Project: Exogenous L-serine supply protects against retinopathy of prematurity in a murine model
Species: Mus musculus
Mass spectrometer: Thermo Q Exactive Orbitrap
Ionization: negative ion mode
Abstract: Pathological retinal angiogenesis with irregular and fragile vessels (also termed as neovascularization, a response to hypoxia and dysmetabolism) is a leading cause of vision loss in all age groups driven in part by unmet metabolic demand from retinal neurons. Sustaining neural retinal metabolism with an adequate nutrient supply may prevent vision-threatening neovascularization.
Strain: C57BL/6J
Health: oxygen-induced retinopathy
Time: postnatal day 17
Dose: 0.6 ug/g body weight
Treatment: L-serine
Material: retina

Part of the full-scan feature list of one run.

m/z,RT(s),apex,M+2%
283.1035,717,1.6e4,-
88.0538,719,6.5e4,-
154.9639,719,1.3e4,-
242.0767,719,1.2e4,-
92.0462,720,4.7e4,-
131.0348,720,2.8e4,-
162.0392,720,2.1e4,-
228.0264,720,1.9e4,-
168.0165,720,1.5e4,-
130.0392,720,1.3e4,-
283.1124,722,6.2e4,-
291.1662,722,4.1e4,-
130.0337,722,3.2e4,-
277.0575,722,3.0e4,-
130.0864,722,1.4e4,-
236.9865,723,9.2e4,-
261.1304,723,7.6e4,-
152.0426,723,5.6e4,-
193.0338,723,4.9e4,-
132.9856,723,4.5e4,-
123.9815,723,3.6e4,-
131.0576,723,3.1e4,-
235.9903,723,2.8e4,-
89.0361,723,2.1e4,-
779.3513,723,1.3e4,-
261.0255,723,1.2e4,-
82.0285,724,3.0e4,-
97.0268,724,2.3e4,-
84.7170,724,1.8e4,-
134.0345,724,1.8e4,-
392.1996,724,1.7e4,-
78.3862,724,1.4e4,-
88.4906,724,1.3e4,-
429.0565,725,4.6e4,-
86.0234,725,1.7e4,-
299.0862,725,1.6e4,-
669.3374,725,1.5e4,-
97.0394,725,1.5e4,-
101.0707,727,7.6e4,-
298.1119,727,6.3e4,-
276.1299,727,3.9e4,-
84.0442,727,3.5e4,-
233.9931,727,3.4e4,-
407.1994,727,2.5e4,-
100.9322,727,1.9e4,-
84.7169,727,1.8e4,-
186.0182,727,1.6e4,-
306.1656,727,1.5e4,-
69.9175,727,1.4e4,-
574.9992,727,1.4e4,-
88.4891,727,1.3e4,-
157.3149,727,1.3e4,-
167.0423,728,1.1e5,-
195.0495,728,5.5e4,-
114.0182,728,5.5e4,-
291.1297,728,5.0e4,-
124.0311,728,4.6e4,-
125.0342,728,4.3e4,-
183.0162,728,2.6e4,-
303.1298,728,2.4e4,-
453.0737,728,1.6e4,-
143.1062,728,1.6e4,-
201.0502,728,1.5e4,-
134.0453,728,1.4e4,-
384.0357,728,1.3e4,-
314.9640,728,1.3e4,-
125.8989,729,6.8e4,-
313.1116,729,4.3e4,-
466.1217,729,2.9e4,-
175.0233,729,1.9e4,-
319.0254,729,1.7e4,-
95.0237,729,1.7e4,-
94.9960,729,1.6e4,-
173.0076,729,1.6e4,-
292.0571,729,1.5e4,-
185.0916,729,1.3e4,-
447.0576,729,1.2e4,-
260.0876,731,3.3e4,-
205.8311,731,3.0e4,-
341.1075,731,2.7e4,-
228.0377,731,2.1e4,-
205.8657,731,2.0e4,-
243.9648,731,2.0e4,-
134.0442,731,1.8e4,-
190.0164,731,1.6e4,-
250.0197,731,1.5e4,-
201.0178,731,1.5e4,-
183.9985,731,1.2e4,-
261.0369,732,4.7e4,-
351.0557,732,4.1e4,-
182.0113,732,3.2e4,-
265.0194,732,2.6e4,-
111.0073,732,1.5e4,-
194.9044,732,1.5e4,-
276.0824,732,1.5e4,-
78.3849,732,1.2e4,-
221.9829,733,6.3e4,-
204.9975,733,3.4e4,-
234.9123,733,2.7e4,-
229.0217,733,1.3e4,-
314.0175,735,8.7e4,-
78.9703,736,9.7e4,-
298.0226,736,4.9e4,-
131.0347,736,4.4e4,-
279.5652,736,3.5e4,-
332.0293,736,2.6e4,-
412.8809,736,1.9e4,-
521.9683,736,1.3e4,-
326.9875,736,1.3e4,-
205.9878,737,1.9e4,-
361.9815,737,1.2e4,-
545.9138,737,1.2e4,-
665.0669,740,3.9e4,-
264.0049,740,3.7e4,-
215.1135,740,3.3e4,-
198.9819,740,3.3e4,-
227.9700,740,1.5e4,-
175.0345,740,1.3e4,-
258.0737,740,1.2e4,-
390.8992,741,7.6e4,-
278.9485,741,6.3e4,-
423.1597,741,4.8e4,-
387.0086,741,4.8e4,-
314.9041,741,4.6e4,-
437.1753,741,4.1e4,-
356.9981,741,2.7e4,-
198.9164,741,2.4e4,-
395.1283,741,2.0e4,-
316.8677,741,1.7e4,-
232.9011,741,1.4e4,-
98.9724,743,9.7e4,-
214.0472,743,9.6e4,-
409.1440,743,4.8e4,-
585.0758,743,4.5e4,-
178.9387,743,3.4e4,-
317.0978,743,3.0e4,-
536.0675,743,2.4e4,-
252.0379,743,2.0e4,-
198.9997,743,1.2e4,-
319.0421,744,8.7e4,-
428.0251,744,7.6e4,-
216.9270,744,7.4e4,-
610.7983,744,2.4e4,-
118.9501,744,2.4e4,-
271.9987,744,2.2e4,-
135.9436,744,2.2e4,-
133.9902,744,2.1e4,-
488.8758,744,1.8e4,-
185.9007,744,1.8e4,-
652.7543,744,1.6e4,-
187.8990,744,1.2e4,-
96.9503,745,8.7e4,-
196.0114,745,2.7e4,-
152.9256,745,2.0e4,-
97.9724,745,1.6e4,-
417.0188,745,1.3e4,-
210.9999,745,1.3e4,-
96.9773,745,1.2e4,-
266.9665,746,2.6e4,-
266.9569,746,2.5e4,-
203.0658,746,2.3e4,-
93.0445,746,1.4e4,-
150.9786,746,1.3e4,-
223.9856,748,3.7e4,-
119.9746,748,2.7e4,-
155.0444,748,2.5e4,-
108.0366,748,1.7e4,-
96.9420,748,1.4e4,-
499.0361,748,1.2e4,-
200.0550,749,6.3e4,-
244.0450,749,3.1e4,-
241.0816,749,3.0e4,-
304.0797,749,2.7e4,-
156.0651,749,2.1e4,-
580.0775,749,1.9e4,-
182.0444,749,1.4e4,-
130.5330,749,1.3e4,-
88.4904,749,1.3e4,-
540.9915,749,1.2e4,-
353.9574,749,1.2e4,-
131.0348,751,8.1e4,-
615.2576,751,6.9e4,-
629.2734,751,6.9e4,-
443.0150,751,5.7e4,-
226.0344,751,5.7e4,-
643.2890,751,4.6e4,-
303.1766,751,3.8e4,-
601.2425,751,2.5e4,-
607.1725,751,2.4e4,-
325.0639,751,2.4e4,-
461.0258,751,2.3e4,-
188.1026,751,1.9e4,-
285.1582,751,1.7e4,-
403.0071,751,1.7e4,-
428.0965,751,1.7e4,-
129.0417,751,1.6e4,-
286.0685,751,1.6e4,-
84.7167,751,1.3e4,-
201.0768,751,1.3e4,-
240.5460,752,6.3e4,-
80.9639,752,5.1e4,-
452.0477,752,2.8e4,-
550.0248,752,1.4e4,-
189.0502,754,6.4e4,-
226.0472,754,4.5e4,-
275.1237,754,3.1e4,-
152.9942,754,3.0e4,-
181.0256,754,2.6e4,-
242.0786,754,1.4e4,-
241.0708,755,1.3e4,-
124.9994,755,1.2e4,-
78.9706,757,3.6e4,-
174.0869,757,2.8e4,-
264.1077,757,2.4e4,-
314.9918,757,1.5e4,-
180.5202,758,4.4e4,-
387.0432,758,3.7e4,-
387.0341,758,3.7e4,-
129.0178,759,8.6e4,-
409.1440,759,5.1e4,-
460.0264,759,4.5e4,-
423.1599,759,4.3e4,-
149.0076,759,3.9e4,-
437.1754,759,3.3e4,-
237.9010,759,1.9e4,-
282.0831,759,1.8e4,-
185.9008,759,1.7e4,-
302.0091,759,1.3e4,-
363.0463,759,1.3e4,-
223.9929,759,1.2e4,-
144.1014,759,1.2e4,-
137.9390,759,1.2e4,-
134.0161,761,7.7e4,-
87.0075,761,6.8e4,-
178.8827,761,5.8e4,-
108.0410,761,5.3e4,-
205.0339,761,4.2e4,-
175.9450,761,4.1e4,-
368.0757,761,3.8e4,-
255.9116,761,3.3e4,-
274.8711,761,3.2e4,-
74.0118,761,2.8e4,-
156.9348,761,2.5e4,-
197.8935,761,2.5e4,-
394.8451,761,2.4e4,-
135.9436,761,2.4e4,-
256.9088,761,2.3e4,-
139.0055,761,2.1e4,-
132.9847,761,2.1e4,-
204.9981,761,2.1e4,-
316.0331,761,1.9e4,-
395.1286,761,1.9e4,-
75.0074,761,1.7e4,-
145.0126,761,1.6e4,-
315.8783,761,1.6e4,-
122.9742,761,1.4e4,-
238.8982,761,1.4e4,-
72.9918,761,1.3e4,-
183.9984,762,4.4e4,-
296.8682,762,3.8e4,-
174.0392,762,3.3e4,-
274.1761,762,2.5e4,-
176.9420,762,2.4e4,-
77.0272,762,2.1e4,-
258.9488,762,2.0e4,-
332.1090,762,2.0e4,-
135.0169,762,1.9e4,-
256.9162,762,1.8e4,-
140.0088,762,1.7e4,-
115.0427,762,1.4e4,-
374.8453,762,1.4e4,-
100.9322,762,1.3e4,-
330.9004,762,1.3e4,-
314.0634,762,1.2e4,-
356.8604,762,1.2e4,-
439.0844,763,4.1e4,-
137.9851,763,2.7e4,-
173.0076,763,2.4e4,-
95.0238,763,2.3e4,-
403.1458,763,1.8e4,-
246.9488,763,1.8e4,-
132.9856,763,1.4e4,-
82.9528,763,1.4e4,-
68.0129,763,1.3e4,-
321.1289,763,1.3e4,-
137.0341,763,1.2e4,-
132.0287,765,1.0e5,-
190.0342,765,9.2e4,-
195.0495,765,7.7e4,-
194.9043,765,7.4e4,-
135.0284,765,7.1e4,-
112.0390,765,6.8e4,-
337.0530,765,6.0e4,-
172.9564,765,5.2e4,-
184.9841,765,5.1e4,-
96.9856,765,4.8e4,-
356.9980,765,4.5e4,-
243.0609,765,3.5e4,-
332.0198,765,3.5e4,-
312.8897,765,3.3e4,-
190.0164,765,3.2e4,-
236.9866,765,3.0e4,-
81.0445,765,2.8e4,-
438.0072,765,2.1e4,-
111.0073,765,2.1e4,-
154.9457,765,2.1e4,-
242.0535,765,1.9e4,-
196.9929,765,1.5e4,-
179.0182,765,1.4e4,-
327.1788,765,1.4e4,-
195.9044,765,1.3e4,-
264.0353,765,1.3e4,-
88.9867,766,1.0e5,-
127.0498,766,5.2e4,-
247.0559,766,4.2e4,-
313.0027,766,3.8e4,-
229.0452,766,3.6e4,-
261.0717,766,3.1e4,-
373.0640,766,2.9e4,-
154.0259,766,1.9e4,-
163.0232,766,1.6e4,-
336.9983,766,1.3e4,-
90.0085,767,1.0e5,-
157.0504,767,9.8e4,-
91.0289,767,9.8e4,-
130.0395,767,9.3e4,-
122.0345,767,9.1e4,-
163.0610,767,8.2e4,-
118.0396,767,8.0e4,-
171.0661,767,8.0e4,-
120.0552,767,7.6e4,-
133.0504,767,7.2e4,-
236.0220,767,6.2e4,-
159.0660,767,6.0e4,-
439.0750,767,5.9e4,-
136.0501,767,5.7e4,-
105.0444,767,5.7e4,-
92.0241,767,5.6e4,-
147.0661,767,5.3e4,-
186.0770,767,5.3e4,-
134.0344,767,4.4e4,-
150.0657,767,4.4e4,-
172.0613,767,4.2e4,-
189.0767,767,4.0e4,-
160.0500,767,3.9e4,-
187.0611,767,3.6e4,-
177.0766,767,3.5e4,-
162.0657,767,3.5e4,-
198.0769,767,3.3e4,-
202.0720,767,3.3e4,-
123.0549,767,3.2e4,-
116.0240,767,3.1e4,-
108.0189,767,3.0e4,-
120.0188,767,2.9e4,-
89.0132,767,2.9e4,-
216.0877,767,2.7e4,-
184.0614,767,2.7e4,-
257.0768,767,2.6e4,-
188.0562,767,2.6e4,-
337.0436,767,2.6e4,-
173.0453,767,2.6e4,-
190.0719,767,2.5e4,-
158.0457,767,2.5e4,-
214.0720,767,2.4e4,-
121.0392,767,2.4e4,-
161.0455,767,2.4e4,-
149.0453,767,2.3e4,-
225.0880,767,2.3e4,-
201.0766,767,2.3e4,-
173.0818,767,2.2e4,-
174.0657,767,2.2e4,-
117.0192,767,2.1e4,-
155.0347,767,2.0e4,-
210.0772,767,1.9e4,-
93.0081,767,1.9e4,-
156.0552,767,1.9e4,-
183.0661,767,1.9e4,-
211.0723,767,1.9e4,-
270.9241,767,1.9e4,-
108.0553,767,1.8e4,-
119.0235,767,1.8e4,-
146.0344,767,1.8e4,-
185.0818,767,1.8e4,-
212.0928,767,1.7e4,-
228.0878,767,1.7e4,-
204.0876,767,1.7e4,-
196.0613,767,1.6e4,-
135.0547,767,1.6e4,-
203.0923,767,1.6e4,-
199.0722,767,1.5e4,-
174.0770,767,1.5e4,-
200.0927,767,1.4e4,-
161.0817,767,1.4e4,-
169.0506,767,1.4e4,-
142.0395,767,1.3e4,-
229.0827,767,1.3e4,-
160.0613,767,1.2e4,-
143.0349,767,1.2e4,-
134.0456,767,1.2e4,-
356.9887,769,1.1e5,-
